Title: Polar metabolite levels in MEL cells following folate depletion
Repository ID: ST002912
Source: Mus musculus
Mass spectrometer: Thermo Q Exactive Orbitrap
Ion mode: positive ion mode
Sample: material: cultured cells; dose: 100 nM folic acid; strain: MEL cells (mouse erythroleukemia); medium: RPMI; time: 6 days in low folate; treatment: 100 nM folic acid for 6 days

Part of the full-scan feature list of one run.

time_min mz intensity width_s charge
2.76 75.100 1.4e5 194 -
2.76 856.581 6.7e4 7 -
2.76 300.216 6.6e4 9 -
2.76 336.311 6.6e4 119 -
2.76 373.241 5.8e4 4 -
2.78 305.303 2.0e5 36 -
2.78 309.086 1.8e5 26 -
2.78 176.139 1.5e5 15 -
2.78 70.065 1.4e5 37 -
2.78 206.139 1.3e5 20 -
2.78 240.143 1.2e5 53 -
2.78 281.179 1.2e5 34 -
2.78 181.108 1.0e5 16 -
2.78 142.123 9.5e4 134 -
2.78 706.571 9.5e4 7 -
2.78 752.517 9.0e4 19 -
2.78 902.573 7.9e4 10 -
2.78 308.134 7.8e4 15 -
2.78 288.112 7.4e4 18 -
2.78 142.086 7.2e4 7 -
2.78 818.604 7.1e4 13 -
2.78 791.538 6.4e4 10 -
2.81 296.098 4.4e5 18 -
2.81 254.194 1.9e5 21 -
2.81 214.253 9.1e4 31 -
2.81 257.151 7.7e4 16 -
2.81 354.285 5.5e4 6 -
2.81 383.217 5.5e4 4 -
2.83 217.107 2.9e5 41 -
2.83 259.238 1.4e5 236 -
2.83 206.066 1.2e5 16 -
2.83 116.071 8.4e4 15 -
2.86 244.263 2.6e5 34 -
2.86 246.133 1.0e5 62 -
2.88 786.658 7.0e4 7 -
2.88 211.169 7.0e4 16 -
2.88 272.138 5.4e4 13 -
2.91 208.154 1.2e5 13 -
2.91 86.060 7.0e4 12 -
2.91 279.206 5.5e4 20 -
2.93 252.144 2.0e5 23 -
2.93 278.159 1.6e5 35 -
2.93 171.185 1.2e5 72 -
2.93 241.059 1.1e5 13 -
2.93 217.155 8.8e4 10 -
2.93 265.118 8.7e4 28 -
2.93 336.165 8.6e4 16 -
2.93 150.112 8.2e4 12 -
2.93 254.175 8.2e4 9 -
2.93 155.082 7.6e4 13 -
2.93 131.162 7.4e4 18 -
2.93 155.107 7.1e4 12 -
2.93 830.567 7.1e4 6 -
2.93 310.310 7.1e4 19 -
2.93 98.096 7.0e4 9 -
2.93 311.185 6.1e4 7 -
2.93 288.180 5.8e4 7 -
2.93 81.506 5.4e4 7 -
2.96 235.117 2.0e5 44 -
2.96 130.050 7.3e4 10 -
2.96 228.123 7.0e4 10 -
2.96 309.326 5.4e4 23 -
2.98 152.071 1.9e5 28 -
2.98 286.310 1.3e5 40 -
2.98 314.180 9.7e4 12 -
2.98 275.160 8.6e4 32 -
2.98 173.128 7.9e4 25 -
2.98 730.572 6.6e4 6 -
2.98 238.180 5.8e4 19 -
3.00 187.054 7.1e5 18 -
3.00 302.159 1.2e5 16 -
3.00 348.326 1.1e5 37 -
3.00 157.097 1.0e5 22 -
3.00 250.051 7.3e4 19 -
3.00 155.118 7.2e4 7 -
3.00 191.061 7.1e4 7 -
3.00 533.386 6.8e4 34 -
3.00 174.112 6.0e4 6 -
3.00 342.227 5.8e4 7 -
3.00 257.222 5.6e4 4 -
3.00 728.557 5.6e4 7 -
3.03 172.116 5.3e5 411 -
3.03 124.052 1.8e5 12 -
3.03 409.183 1.6e5 271 -
3.03 680.479 1.3e5 149 -
3.03 276.268 5.4e4 7 -
3.05 100.076 8.0e4 10 -
3.05 176.038 8.0e4 16 -
3.05 305.243 7.6e4 23 -
3.05 211.180 5.5e4 9 -
3.06 275.106 1.3e5 32 -
3.08 129.075 3.3e5 12 -
3.08 174.055 1.8e5 15 -
3.08 389.239 6.3e4 4 -
3.10 167.093 5.5e5 13 -
3.10 112.087 4.7e5 4 -
3.10 140.082 3.9e5 6 -
3.10 223.118 3.1e5 16 -
3.10 83.060 2.0e5 18 -
3.10 144.927 1.9e5 130 -
3.10 127.087 1.6e5 16 -
3.10 145.097 1.5e5 4 -
3.10 122.071 1.5e5 9 -
3.10 110.071 1.4e5 6 -
3.10 450.227 1.2e5 9 -
3.10 425.930 9.5e4 4 -
3.10 125.107 8.9e4 37 -
3.10 257.153 7.4e4 15 -
3.10 755.538 7.2e4 18 -
3.10 272.138 6.7e4 3 -
3.10 253.128 5.8e4 18 -
3.10 280.162 5.8e4 4 -
3.10 259.130 5.3e4 4 -
3.13 245.099 1.9e5 12 -
3.13 188.128 1.4e5 32 -
3.13 246.170 1.0e5 28 -
3.13 648.462 7.1e4 51 -
3.13 753.560 6.9e4 10 -
3.13 368.425 6.7e4 133 -
3.13 166.086 6.7e4 10 -
3.13 648.627 5.7e4 6 -
3.15 178.123 3.9e5 89 -
3.15 709.515 1.6e5 275 -
3.15 252.109 9.2e4 25 -
3.15 570.457 6.4e4 7 -
3.15 716.557 5.9e4 13 -
3.17 186.196 8.5e4 22 -
3.18 261.217 5.5e4 15 -
3.20 233.186 1.9e5 23 -
3.20 144.066 1.9e5 22 -
3.20 250.093 7.2e4 12 -
3.20 399.027 6.3e4 16 -
3.22 148.097 4.5e5 18 -
3.22 319.128 2.3e5 16 -
3.22 270.154 8.4e4 21 -
3.22 131.162 7.5e4 15 -
3.27 161.092 3.4e5 21 -
3.27 161.050 9.5e4 16 -
3.27 164.067 6.1e4 7 -
3.32 148.043 2.2e5 23 -
3.32 180.044 1.0e5 18 -
3.32 198.055 9.5e4 12 -
3.32 182.077 8.8e4 9 -
3.32 119.081 5.7e4 6 -
3.35 179.061 8.4e4 10 -
3.35 284.170 5.6e4 16 -
3.35 263.139 6.6e4 32 -
3.37 157.028 1.3e5 13 -
3.37 198.112 7.4e4 19 -
3.37 141.051 5.8e4 9 -
3.38 284.233 1.2e5 27 -
3.40 140.082 6.9e5 6 -
3.40 145.097 4.5e5 6 -
3.40 228.232 2.8e5 38 -
3.40 165.113 1.9e5 9 -
3.40 143.081 1.6e5 7 -
3.40 281.295 1.4e5 47 -
3.40 129.102 1.1e5 21 -
3.40 259.129 9.0e4 6 -
3.40 233.149 7.8e4 35 -
3.40 425.931 6.8e4 4 -
3.40 211.169 6.4e4 35 -
3.40 184.133 6.4e4 34 -
3.40 298.186 6.2e4 21 -
3.40 172.097 5.8e4 7 -
3.40 78.956 5.6e4 15 -
3.42 147.076 4.0e5 22 -
3.42 139.018 1.6e5 22 -
3.42 203.139 9.6e4 31 -
3.42 212.149 6.3e4 23 -
3.44 833.588 6.4e4 9 -
3.44 172.152 5.8e4 12 -
3.44 159.169 5.7e4 28 -
3.47 185.092 6.7e5 19 -
3.47 355.116 7.8e4 120 -
3.47 300.091 6.4e4 12 -
3.47 136.022 5.4e4 18 -
3.49 210.079 1.2e5 21 -
3.52 255.137 9.0e4 22 -
3.52 199.049 6.4e4 15 -
3.52 726.540 5.5e4 13 -
3.54 344.181 6.1e4 34 -
3.54 389.239 6.0e4 29 -
3.54 812.670 5.9e4 13 -
3.57 113.035 1.2e5 18 -
3.57 795.605 7.1e4 19 -
3.57 250.051 6.8e4 25 -
3.57 290.123 5.9e4 34 -
3.57 283.103 2.4e5 19 -
3.57 289.019 5.3e4 12 -
3.59 377.145 5.1e5 22 1
3.59 100.039 4.6e5 13 -
3.59 229.154 3.9e5 40 -
3.59 328.161 7.5e4 18 -
3.59 732.588 7.4e4 21 -
3.59 815.692 7.1e4 25 -
3.59 354.124 6.7e4 82 -
3.59 399.127 6.1e4 15 -
3.59 461.273 6.0e4 25 -
3.59 731.605 6.0e4 10 -
3.59 200.128 5.5e4 15 -
3.59 550.629 5.4e4 15 -
3.62 170.073 2.1e5 7 -
3.62 167.081 9.1e4 34 -
3.62 173.038 9.0e4 16 -
3.62 394.134 8.2e4 34 -
3.62 186.196 7.9e4 61 -
3.62 815.634 7.1e4 22 -
3.62 799.668 6.8e4 31 -
3.62 256.227 6.5e4 6 -
3.62 158.137 6.2e4 53 -
3.62 800.615 6.1e4 22 -
3.62 130.050 6.0e4 40 -
3.62 238.180 5.8e4 13 -
3.62 156.102 5.8e4 7 -
3.62 721.556 5.8e4 10 -
3.62 436.211 5.7e4 31 -
3.62 84.620 5.4e4 25 -
3.64 137.046 4.5e5 19 -
3.64 121.040 3.3e5 18 -
3.64 142.620 3.1e5 6 -
3.64 304.259 1.3e5 40 -
3.64 100.112 8.0e4 79 -
3.64 340.211 6.5e4 4 -
3.64 719.540 6.3e4 23 -
3.64 112.076 6.2e4 32 -
3.64 117.066 6.2e4 20 -
3.64 833.587 5.8e4 10 -
3.66 113.071 6.7e5 15 -
3.66 139.050 4.0e5 20 -
3.66 273.045 1.8e5 11 -
3.66 171.078 1.1e5 13 -
3.66 134.060 1.0e5 15 -
3.66 317.113 8.8e4 19 -
3.66 146.027 5.9e4 16 -
3.69 85.076 3.8e5 7 -
3.69 196.077 8.0e4 12 -
3.71 704.579 6.4e4 9 -
3.71 812.671 5.4e4 18 -
3.71 124.076 5.4e4 13 -
3.74 339.345 3.9e5 185 -
3.74 199.049 5.8e4 22 -
3.76 243.206 4.3e5 35 1
3.76 128.953 3.5e5 151 -
3.76 124.039 1.2e5 29 -
3.76 312.130 1.1e5 18 -
3.76 181.108 9.4e4 16 -
3.76 149.082 7.8e4 9 -
3.76 269.161 5.8e4 26 -
3.79 241.093 2.3e5 19 -
3.79 112.087 1.9e5 9 -
3.79 137.082 1.8e5 12 -
3.79 154.097 1.1e5 18 -
3.79 155.118 7.0e4 13 -
3.79 248.237 6.2e4 16 -
3.81 150.055 4.7e5 15 -
3.81 425.931 7.1e4 7 -
3.81 200.128 5.9e4 31 -
3.83 136.087 7.2e4 12 -
3.83 254.160 6.3e4 23 -
3.86 163.098 9.9e4 12 -
3.86 209.102 7.4e4 29 -
3.86 217.119 7.2e4 9 -
3.88 130.059 1.0e5 23 -
3.88 157.072 6.6e4 10 -
3.91 157.170 2.1e5 70 -
3.91 274.139 1.3e5 34 -
3.91 257.153 6.5e4 7 -
3.91 775.638 6.3e4 29 -
3.91 170.117 6.1e4 12 -
3.91 78.956 6.0e4 12 -
3.91 173.128 5.8e4 38 -
3.91 195.088 5.6e4 6 -
3.91 156.102 5.4e4 19 -
3.91 117.139 5.3e4 12 -
3.93 238.093 3.0e5 21 -
3.93 266.091 5.8e4 9 -
3.93 343.113 5.4e4 16 -
3.93 261.121 5.3e4 15 -
3.96 190.126 6.5e4 29 -
3.98 319.197 1.6e5 38 -
3.98 262.201 9.4e4 16 -
4.03 811.603 7.0e4 13 -
4.03 257.153 6.5e4 6 -
4.06 349.208 7.4e4 39 -
4.06 227.102 7.0e4 45 -
4.06 159.168 6.9e4 19 -
4.06 305.171 6.8e4 32 -
4.06 741.525 6.5e4 16 -
4.08 229.097 3.3e5 23 1
4.08 137.082 2.1e5 13 -
4.08 138.066 8.7e4 7 -
4.08 158.081 5.3e4 9 -
4.10 128.071 1.2e5 50 -
4.10 157.097 7.1e4 29 -
4.10 769.591 6.2e4 18 -
4.10 172.097 5.8e4 15 -
4.10 199.049 5.6e4 23 -
4.13 251.077 2.2e5 15 -
4.13 123.040 6.7e4 50 -
4.13 238.180 5.4e4 25 -
4.13 156.102 5.4e4 10 -
4.13 296.135 9.3e4 16 -
4.15 163.098 1.1e5 13 -
4.15 170.092 7.5e4 9 -
4.15 152.082 6.9e4 7 -
4.15 151.012 5.9e4 26 -
4.18 180.102 1.1e5 29 -
4.18 229.191 8.7e4 44 -
4.18 264.144 2.4e5 35 1
4.18 314.092 7.7e4 18 -
4.20 248.160 4.2e5 38 -
4.20 203.103 4.1e5 39 -
4.20 112.050 1.7e5 20 -
4.20 242.222 1.3e5 61 -
4.20 219.134 9.9e4 31 -
4.20 249.061 9.7e4 15 -
4.20 74.060 6.9e4 21 -
4.20 119.085 6.7e4 41 -
4.21 258.108 2.8e5 17 -
4.23 152.057 3.2e5 25 -
4.23 180.087 1.7e5 32 -
4.23 189.123 1.6e5 73 -
4.23 138.066 5.8e4 9 -
4.27 140.057 6.7e4 10 -
4.27 301.284 6.4e4 4 -
4.30 144.982 7.0e5 192 -
4.30 155.118 6.7e4 44 -
4.30 143.040 5.4e4 6 -
4.30 209.154 5.3e4 20 -
4.32 180.065 3.2e5 26 -
4.32 155.081 1.0e5 61 -
4.32 425.931 9.3e4 6 -
4.32 260.160 7.6e4 26 -
4.32 148.982 6.5e4 9 -
4.32 339.180 6.4e4 31 -
4.32 171.185 6.2e4 13 -
4.35 114.055 7.0e4 31 -
4.37 191.048 7.9e5 29 -
4.37 214.180 3.3e5 298 -
4.37 202.107 2.8e5 48 -
4.37 130.050 2.7e5 20 -
4.37 174.076 1.6e5 17 -
4.37 112.039 7.6e4 19 -
4.37 206.066 7.3e4 48 -
4.37 142.086 5.9e4 17 -
4.37 141.066 5.5e4 7 -
4.37 227.183 5.4e4 7 -
4.40 140.082 3.7e5 6 -
4.40 122.071 2.0e5 16 -
4.40 152.082 1.3e5 17 -
4.40 126.066 1.1e5 20 -
4.40 170.092 9.9e4 7 -
4.40 246.133 9.7e4 44 -
4.40 90.055 8.4e4 42 -
4.40 390.203 5.9e4 7 -
4.42 384.403 2.0e5 101 -
4.42 175.108 1.9e5 17 -
4.42 101.071 7.7e4 10 -
4.42 550.629 6.9e4 26 -
4.42 264.082 6.5e4 17 -
4.44 220.129 1.1e5 10 -
4.44 243.103 9.4e4 26 -
4.44 196.060 8.8e4 28 -
4.44 156.138 7.5e4 82 -
4.44 159.168 6.8e4 32 -
4.44 195.088 5.6e4 12 -
4.44 275.233 5.3e4 10 -
4.44 153.051 5.3e4 6 -
4.45 369.149 2.8e5 39 1
4.45 298.114 2.8e5 36 -
4.47 276.195 5.3e5 239 -
4.47 220.107 1.7e5 42 -
4.47 88.022 1.6e5 28 -
4.47 207.124 1.4e5 151 -
4.47 136.023 9.9e4 20 -
4.47 129.104 8.5e4 10 -
4.47 163.133 7.8e4 92 -
4.47 174.998 7.0e4 28 -
4.47 200.128 6.8e4 15 -
4.47 311.185 6.7e4 31 -
4.47 452.394 6.0e4 20 -
4.47 220.132 5.9e4 9 -
4.47 741.525 5.5e4 7 -
4.47 257.151 5.3e4 22 -
4.47 744.553 5.3e4 7 -
4.47 326.146 5.6e4 20 -
4.49 246.114 1.3e5 39 -
4.49 184.097 1.1e5 45 -
4.49 223.107 8.9e4 20 -
4.49 203.183 5.9e4 10 -
4.49 286.140 5.6e4 13 -
4.49 112.076 5.4e4 10 -
4.52 265.175 2.2e5 39 -
4.52 222.122 2.1e5 41 -
4.52 425.931 7.6e4 6 -
4.52 361.208 7.4e4 50 -
4.52 236.164 7.2e4 22 -
4.52 316.150 6.7e4 51 -
4.52 752.556 6.7e4 7 -
